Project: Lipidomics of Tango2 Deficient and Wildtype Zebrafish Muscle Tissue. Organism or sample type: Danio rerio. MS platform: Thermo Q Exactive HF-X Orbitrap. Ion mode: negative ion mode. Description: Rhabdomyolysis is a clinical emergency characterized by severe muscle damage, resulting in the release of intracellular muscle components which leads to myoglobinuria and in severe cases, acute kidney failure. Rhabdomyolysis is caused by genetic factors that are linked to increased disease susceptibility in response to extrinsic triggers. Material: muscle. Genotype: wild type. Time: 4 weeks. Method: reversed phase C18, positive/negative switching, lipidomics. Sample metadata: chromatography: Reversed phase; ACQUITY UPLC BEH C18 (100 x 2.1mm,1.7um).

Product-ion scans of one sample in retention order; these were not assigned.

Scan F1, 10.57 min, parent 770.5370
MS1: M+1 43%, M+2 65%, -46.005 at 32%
60.9367 5
78.9582 6
140.0116 5
168.0430 4
255.2331 43
279.2349 4
281.2489 100
335.2599 74

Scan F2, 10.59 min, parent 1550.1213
140.0119 11
196.0377 8
229.1947 4
283.2326 5
283.2682 100
327.2339 72
480.3107 15
709.9424 8
710.0899 7
790.5454 21

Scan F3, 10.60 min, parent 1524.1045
140.0116 11
196.0372 8
229.1945 6
255.2321 9
283.2682 100
301.7032 8
327.1924 5
327.2335 69
480.3095 15
790.5402 21

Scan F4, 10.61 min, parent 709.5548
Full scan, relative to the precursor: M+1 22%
60.9470 5
78.9583 4
241.2173 35
288.2932 100

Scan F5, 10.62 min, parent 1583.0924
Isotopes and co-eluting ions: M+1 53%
140.0116 15
196.0381 11
283.2681 100
284.2664 20
301.7096 14
327.2331 70
328.2341 22
480.3138 12
710.5587 14
791.5561 10

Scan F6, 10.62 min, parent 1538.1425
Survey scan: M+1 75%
255.2334 100
281.2492 40
480.3097 4
718.5413 13
744.5575 11

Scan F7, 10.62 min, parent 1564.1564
168.0429 5
255.2333 89
281.2491 100
301.7143 3
710.9787 4
744.5577 22

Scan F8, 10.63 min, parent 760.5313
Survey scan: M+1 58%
59.0128 18
60.9419 19
78.9582 37
140.0114 17
196.0387 23
229.1957 13
281.2497 21
283.2425 64
327.2332 100
450.2983 46

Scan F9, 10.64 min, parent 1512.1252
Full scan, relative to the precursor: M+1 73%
255.2333 100
480.3079 3
711.4259 3
718.5392 18

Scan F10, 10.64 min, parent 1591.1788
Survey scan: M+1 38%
168.0419 3
218.9869 8
255.2336 26
256.2357 6
281.2491 100
282.2522 23
744.5599 6
745.5620 6
770.5746 6
771.5762 5

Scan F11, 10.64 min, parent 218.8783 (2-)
59.4033 26
60.5909 29
70.1754 25
136.8338 25
174.9901 100
175.0365 28
178.9925 63
190.9924 42
198.9826 59
199.0005 71

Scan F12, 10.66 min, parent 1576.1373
140.0113 15
196.0373 9
229.1957 8
283.2684 100
309.2776 16
327.1925 6
327.2334 96
480.3116 15
790.5367 30
1569.8015 5

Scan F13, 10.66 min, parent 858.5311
60.9369 21
68.0375 9
77.0635 11
78.9582 12
97.0112 11
140.0118 18
283.2683 100
301.7053 21
327.2341 66
701.7593 16

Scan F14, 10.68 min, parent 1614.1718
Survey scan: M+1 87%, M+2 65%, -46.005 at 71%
168.0426 6
215.3247 39
224.0696 7
255.2330 72
281.2491 100
283.2646 49
303.2336 65
508.3411 5
744.5550 18
794.5714 22

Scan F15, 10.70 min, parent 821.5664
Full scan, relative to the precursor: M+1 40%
60.9388 6
61.9874 100
78.9584 3
281.2494 12
282.2533 7
283.2649 11
284.2690 7
329.2492 11
330.2524 8
701.4226 4

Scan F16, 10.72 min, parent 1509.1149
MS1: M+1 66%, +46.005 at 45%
140.0110 6
196.0378 9
257.2271 24
301.2176 100
301.7143 9
302.2209 28
464.3154 25
465.3179 6
748.5336 12
749.5325 15

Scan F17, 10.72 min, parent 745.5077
78.9580 8
168.0428 7
224.0700 3
255.2332 59
256.2368 34
281.2490 100
282.2524 65

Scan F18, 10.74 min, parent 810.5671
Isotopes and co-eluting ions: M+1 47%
60.9421 3
78.9582 7
140.0111 5
281.2492 47
283.2647 7
349.2754 100

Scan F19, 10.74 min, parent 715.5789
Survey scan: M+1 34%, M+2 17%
78.9581 100
168.0427 80
715.5775 38

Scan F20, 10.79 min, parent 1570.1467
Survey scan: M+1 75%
140.0114 3
255.2335 14
281.2493 27
349.2756 100
710.0909 4
810.5732 6

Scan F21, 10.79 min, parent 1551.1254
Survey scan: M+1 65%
140.0116 11
255.2321 13
281.2465 15
283.2686 100
284.2662 29
327.2335 66
328.2352 30
710.0764 22
710.2166 16
791.5488 11

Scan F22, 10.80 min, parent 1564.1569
168.0428 6
253.2156 7
255.2334 86
269.2477 10
279.2304 16
281.2491 100
283.2640 8
329.2460 12
710.0580 11
744.5544 24

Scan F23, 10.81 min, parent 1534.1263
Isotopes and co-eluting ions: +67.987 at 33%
140.0114 19
285.2577 31
301.2175 90
301.6572 14
329.2496 100
349.2741 22
436.2843 30
464.3155 18
701.7526 15
748.5259 42

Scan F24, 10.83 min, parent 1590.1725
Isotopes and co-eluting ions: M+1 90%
253.2165 6
255.2330 50
279.2335 99
281.2169 8
281.2492 100
283.2651 49
301.6548 10
701.4447 6
744.5586 22
770.5708 26

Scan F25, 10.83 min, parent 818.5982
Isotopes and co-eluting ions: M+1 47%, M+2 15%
60.9388 13
78.9580 10
168.0429 8
269.2492 100
281.2495 97
283.2646 17
303.2327 8
309.2795 13
327.2331 11
329.2498 18

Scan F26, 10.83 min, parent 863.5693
60.9361 61
60.9391 96
213.0145 100
701.7829 81

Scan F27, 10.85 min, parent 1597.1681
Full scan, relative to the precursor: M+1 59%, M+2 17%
140.0118 5
196.0382 4
281.2491 47
282.2530 14
283.2628 4
349.2754 100
350.2781 32
701.9899 4
810.5693 9
811.5748 7

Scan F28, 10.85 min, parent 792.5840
60.9412 16
78.9580 16
140.0116 17
196.0371 13
255.2335 83
269.2491 96
283.2653 85
303.2325 43
309.2799 30
329.2482 100

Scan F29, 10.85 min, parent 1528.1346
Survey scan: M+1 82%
140.0115 3
255.2332 4
281.2491 100
283.2652 4
303.2343 4
742.5423 7

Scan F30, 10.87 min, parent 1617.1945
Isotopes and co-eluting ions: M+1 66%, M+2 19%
279.2335 100
279.2677 7
280.2375 26
281.2486 20
283.2647 43
284.2657 10
301.7047 6
701.5298 7
770.5717 28
771.5776 26
